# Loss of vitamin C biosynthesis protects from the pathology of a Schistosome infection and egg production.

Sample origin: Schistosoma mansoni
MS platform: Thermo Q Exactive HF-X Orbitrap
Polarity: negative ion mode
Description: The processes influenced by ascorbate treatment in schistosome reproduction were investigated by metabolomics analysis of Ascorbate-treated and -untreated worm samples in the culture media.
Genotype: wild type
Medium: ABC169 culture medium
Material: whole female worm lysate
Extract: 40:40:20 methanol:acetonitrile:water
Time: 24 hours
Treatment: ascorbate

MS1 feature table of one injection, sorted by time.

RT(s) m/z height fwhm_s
200 210.089 4.4e5 22
200 258.036 9.6e4 18
200 141.056 9.2e4 25
200 864.577 9.1e4 13
201 352.065 2.8e5 16
201 598.308 2.7e5 22
201 585.305 2.7e5 17
201 583.325 2.3e5 17
201 599.594 1.8e5 14
201 161.082 1.8e5 20
201 151.040 1.2e5 8
201 255.225 1.1e5 32
201 192.958 1.0e5 23
201 225.088 1.0e5 13
201 168.050 9.4e4 17
202 114.936 2.1e6 6
202 172.958 1.5e6 39
202 116.928 1.2e6 19
202 524.299 8.4e5 15
202 247.072 3.6e5 15
202 621.304 2.0e5 20
202 232.979 1.5e5 32
202 227.023 1.4e5 35
202 404.338 1.0e5 11
202 599.042 9.2e4 6
203 143.071 1.6e6 29
203 115.921 1.2e6 16
203 134.047 9.0e5 49
203 585.341 7.6e5 16
203 176.984 2.7e5 38
203 180.878 2.4e5 7
203 126.936 2.3e5 7
203 134.895 2.3e5 18
203 128.933 1.8e5 23
203 93.035 1.6e5 40
203 105.019 1.3e5 9
203 168.999 1.1e5 15
203 254.961 8.9e4 25
204 571.289 1.8e6 9
204 557.310 4.9e5 11
204 186.056 4.0e5 16
204 681.324 2.4e5 17
204 138.987 2.1e5 51
204 196.065 1.9e5 33
204 228.205 8.5e4 13
205 297.047 9.0e4 6
206 371.060 1.8e5 15
208 135.075 1.4e5 8
209 146.908 2.0e6 11
209 114.936 1.3e6 22
209 148.906 8.4e5 16
209 121.005 1.3e5 37
209 242.985 8.7e4 60
210 73.029 8.3e5 44
210 178.880 6.1e5 14
210 180.879 2.4e5 10
210 255.230 1.7e5 13
210 116.972 1.1e5 40
210 402.359 9.8e4 24
213 169.834 1.9e5 17
213 300.182 1.2e5 19
214 101.024 7.6e5 69
214 413.339 1.4e5 14
214 159.103 1.2e5 18
216 376.307 1.5e5 14
216 121.005 1.2e5 26
216 121.055 1.1e5 23
217 327.135 1.9e5 13
217 171.832 8.8e4 16
218 168.989 2.0e6 63
218 126.953 6.2e5 16
218 224.166 4.8e5 22
218 167.837 2.3e5 22
218 147.066 2.1e5 22
218 615.316 2.0e5 11
218 155.874 2.0e5 21
218 399.323 9.6e4 13
220 212.075 2.4e5 111
220 74.025 1.8e5 36
222 192.067 4.8e5 113
222 179.056 2.7e5 8
224 255.311 1.0e5 25
225 169.017 1.2e5 23
226 170.833 1.3e5 14
228 158.082 1.1e5 57
228 499.238 9.7e4 17
229 137.036 9.2e5 15
231 87.046 3.7e5 9
231 83.025 2.8e5 18
231 293.151 1.2e5 14
231 255.157 1.1e5 83
232 241.120 8.6e5 14
232 80.965 1.8e5 13
233 115.040 9.5e5 16
233 106.041 4.2e5 7
234 133.992 2.2e6 13
234 168.989 1.9e6 7
234 227.140 1.9e5 30
235 94.981 1.8e6 37
236 129.058 1.9e5 18
236 131.037 1.2e5 14
236 190.054 9.5e4 16
236 154.051 8.4e4 100
237 168.989 2.1e6 13
237 180.067 3.1e5 77
237 129.058 2.2e5 13
237 197.155 8.5e4 48
237 147.030 8.4e4 39
237 129.083 8.3e4 33
239 114.056 8.9e5 83
239 178.051 7.4e5 18
239 74.025 1.8e5 36
239 649.783 1.7e5 17
239 155.108 1.1e5 80
239 98.991 9.2e4 14
239 229.012 8.7e4 15
240 114.020 2.0e5 148
240 213.038 1.9e5 74
241 96.009 1.9e5 115
241 255.226 1.3e5 39
242 155.002 1.8e6 7
242 85.004 4.8e5 115
242 125.036 1.0e5 31
242 85.044 8.3e4 44
243 87.045 1.9e6 6
243 126.017 7.1e5 116
243 98.025 5.2e5 97
243 201.125 3.9e5 17
243 128.944 3.7e5 11
243 327.114 2.9e5 18
243 109.041 1.9e5 41
243 255.308 1.2e5 60
243 255.089 1.2e5 16
243 128.969 1.1e5 8
243 107.036 1.0e5 21
244 134.076 9.4e4 17
245 73.029 1.7e6 10
245 130.938 2.5e5 13
245 132.935 1.1e5 13
245 141.019 9.8e4 14
247 137.036 1.5e6 9
248 326.111 2.2e6 17
248 266.090 6.9e5 18
249 172.958 9.2e5 5
249 231.135 6.4e5 16
249 154.947 3.3e5 5
249 93.046 2.7e5 33
249 232.925 2.6e5 8
249 235.109 1.2e5 11
249 221.093 1.1e5 11
250 135.971 1.9e6 13
250 168.989 1.9e6 30
250 137.036 1.8e6 13
250 302.066 5.7e5 17
250 152.035 1.9e5 13
250 176.039 1.4e5 20
250 186.114 1.1e5 15
250 329.085 9.2e4 13
251 115.040 1.2e6 20
251 165.067 1.2e5 57
252 73.029 1.9e6 13
252 89.024 1.7e6 17
253 89.024 1.3e6 6
253 106.041 3.3e5 5
253 127.051 8.3e4 32
255 513.154 8.6e4 15
256 73.029 1.8e6 3
256 164.986 1.4e5 8
256 507.235 1.2e5 10
256 138.039 1.0e5 21
256 251.104 9.9e4 15
256 177.023 9.6e4 20
256 141.048 9.3e4 46
257 112.052 1.1e6 20
258 110.954 1.6e5 14
258 110.997 1.5e5 13
258 259.076 1.0e5 12
259 115.040 1.2e6 10
260 87.009 1.8e6 9
260 82.954 5.4e5 10
260 84.951 1.9e5 9
260 79.957 1.8e5 13
260 95.952 1.2e5 15
260 119.011 1.0e5 31
260 142.998 8.5e4 21
262 106.041 4.3e5 12
262 83.025 2.0e5 6
263 126.031 1.0e5 54
264 151.061 3.1e5 25
264 355.046 8.5e4 12
265 103.040 5.2e5 38
265 151.040 9.8e4 20
265 119.060 9.2e4 35
266 227.104 4.9e5 13
266 201.125 2.1e5 14
267 73.029 2.0e6 18
267 155.002 1.8e6 5
268 94.030 9.8e4 57
270 243.062 1.9e6 14
270 306.058 1.7e5 12
270 140.035 9.4e4 90
271 89.024 1.7e6 15
271 279.039 3.6e5 14
271 303.084 1.6e5 15
272 190.994 8.7e4 21
274 101.024 8.8e5 26
274 122.025 5.6e5 45
274 127.001 9.2e4 15
274 331.079 8.6e4 15
275 124.040 4.0e5 83
275 105.019 1.1e5 18
275 232.976 8.9e4 17
279 217.119 1.6e6 8
280 115.040 1.6e6 23
280 169.012 4.8e5 17
280 197.007 2.2e5 9
280 221.093 1.2e5 10
280 245.029 8.8e4 11
281 106.041 5.5e5 5
281 92.025 1.3e5 14
285 201.026 1.0e6 8
285 218.123 1.8e5 13
285 219.081 9.5e4 14
286 165.019 1.8e6 11
286 142.998 5.5e5 9
286 233.017 4.9e5 11
286 92.975 4.1e5 7
286 173.093 3.9e5 16
286 215.006 3.4e5 11
286 248.973 2.2e5 10
286 94.972 1.6e5 9
286 96.970 1.6e5 10
286 271.228 1.3e5 9
286 328.152 9.7e4 11
287 101.061 2.2e6 7
287 155.002 2.2e6 7
287 135.971 2.2e6 16
287 267.146 1.2e6 9
287 121.031 6.0e5 32
287 224.166 4.4e5 11
287 239.051 3.0e5 11
287 226.997 2.9e5 16
287 208.986 1.8e5 11
287 235.014 1.7e5 14
287 232.033 1.6e5 17
287 199.072 1.6e5 10
287 226.013 1.1e5 9
287 177.040 1.1e5 23
287 259.149 1.0e5 9
287 147.030 9.4e4 24
287 284.162 9.1e4 7
287 840.576 8.9e4 27
288 205.065 1.2e5 13
288 152.035 1.0e5 13
290 132.868 3.5e5 11
290 143.119 9.0e4 9
291 133.051 1.0e6 15
291 132.012 7.3e5 14
291 71.014 7.0e5 14
291 258.146 6.9e5 10
291 169.098 6.2e5 10
291 195.033 5.0e5 8
291 115.004 2.6e5 10
291 225.088 2.4e5 11
291 99.006 1.9e5 17
291 116.025 1.8e5 21
291 367.146 1.2e5 6
291 181.010 1.2e5 25
291 262.955 1.1e5 15
291 197.040 1.0e5 9
291 103.022 9.8e4 10
293 147.045 6.7e5 6
293 117.001 1.8e5 18
293 164.067 1.4e5 10
293 304.130 8.6e4 10
296 164.076 3.3e5 8
296 248.054 1.0e5 9
297 148.015 2.0e6 6
297 142.998 1.1e6 6
297 246.075 1.1e6 8
297 123.902 1.1e6 7
297 160.062 1.1e6 6
297 344.108 5.2e5 5
297 179.029 5.1e5 7
297 262.049 4.5e5 8
297 173.009 3.9e5 6
297 125.900 3.6e5 8
297 338.088 3.0e5 9
297 351.133 2.7e5 7
297 162.982 2.6e5 7
297 362.119 2.0e5 9
297 260.060 1.7e5 8
297 116.934 1.7e5 17
297 356.099 1.6e5 8
297 224.068 1.5e5 13
297 127.897 1.5e5 29
297 126.905 1.3e5 6
297 238.109 1.2e5 25
297 136.863 1.2e5 7
297 144.030 1.1e5 18
297 483.156 1.1e5 8
297 286.067 8.9e4 9
297 150.031 8.3e4 15
298 249.049 9.8e5 8
298 248.973 2.3e5 11
298 125.899 2.3e5 7
298 223.020 2.2e5 7
298 298.943 2.0e5 6
298 165.069 1.8e5 10
298 134.865 1.8e5 10
298 134.866 1.6e5 7
298 265.023 1.5e5 10
298 361.135 1.4e5 9
299 147.045 1.4e6 9
299 242.025 1.3e6 14
299 260.036 1.1e6 11
299 236.005 7.8e5 14
299 102.056 7.8e5 9
299 244.130 6.9e5 16
299 281.151 4.7e5 10
299 253.093 3.2e5 16
299 259.052 2.6e5 16
299 204.064 1.9e5 10
299 253.032 1.6e5 15
299 317.148 1.2e5 13
299 190.037 1.2e5 9
299 141.013 1.2e5 26
299 72.009 1.1e5 16
299 207.051 1.0e5 57
299 174.056 9.2e4 9
301 164.033 5.0e5 6
301 164.068 3.7e5 11
301 306.083 2.2e5 8
301 306.077 1.9e5 11
301 235.073 1.7e5 9
301 141.014 1.5e5 11
301 322.061 1.4e5 10
301 164.087 9.2e4 11
302 74.025 2.0e5 24
302 184.984 1.4e5 26
302 101.063 1.3e5 11
302 219.978 1.1e5 13
302 164.058 1.1e5 7
302 283.029 1.0e5 23
302 204.000 1.0e5 13
303 254.016 6.9e5 13
303 322.069 3.2e5 14
303 112.040 1.4e5 108
303 338.043 1.4e5 11
304 281.099 6.3e5 9
304 162.940 4.9e5 9
304 143.991 2.7e5 17
304 255.157 1.2e5 20
305 155.002 1.5e6 9
305 164.078 1.2e5 16
305 121.039 1.1e5 26
305 210.041 1.1e5 21
305 273.076 9.6e4 14
306 303.081 1.2e5 7
306 868.608 8.9e4 7
307 241.022 1.2e5 6
309 240.970 7.6e5 34
309 179.067 4.1e5 11
309 203.023 3.7e5 25
309 166.018 3.7e5 7
309 140.986 2.2e5 9
309 174.992 2.1e5 21
309 146.082 1.9e5 10
309 234.976 1.2e5 21
309 180.042 1.1e5 8
309 362.119 1.1e5 6
310 88.040 1.2e6 30
310 173.093 6.7e5 9
310 259.120 4.0e5 8
310 158.989 3.6e5 25
310 215.065 2.2e5 10
310 215.006 2.2e5 9
310 157.994 2.1e5 26
310 196.073 2.0e5 9
310 176.095 1.5e5 10
310 176.137 1.4e5 6
310 180.067 1.4e5 7
310 239.140 1.1e5 6
310 156.030 8.4e4 21
311 203.104 2.0e6 7
311 253.131 9.6e5 9
311 224.166 9.1e5 7
311 228.064 5.0e5 12
311 344.109 3.3e5 6
311 270.146 2.8e5 10
311 118.051 2.2e5 37
311 147.066 2.1e5 5
311 338.088 2.1e5 6
311 141.048 2.1e5 26
311 74.025 1.9e5 7
311 205.065 1.6e5 7
311 275.048 1.3e5 9
311 229.083 1.0e5 7
312 142.998 2.1e6 10
312 212.091 1.2e6 14
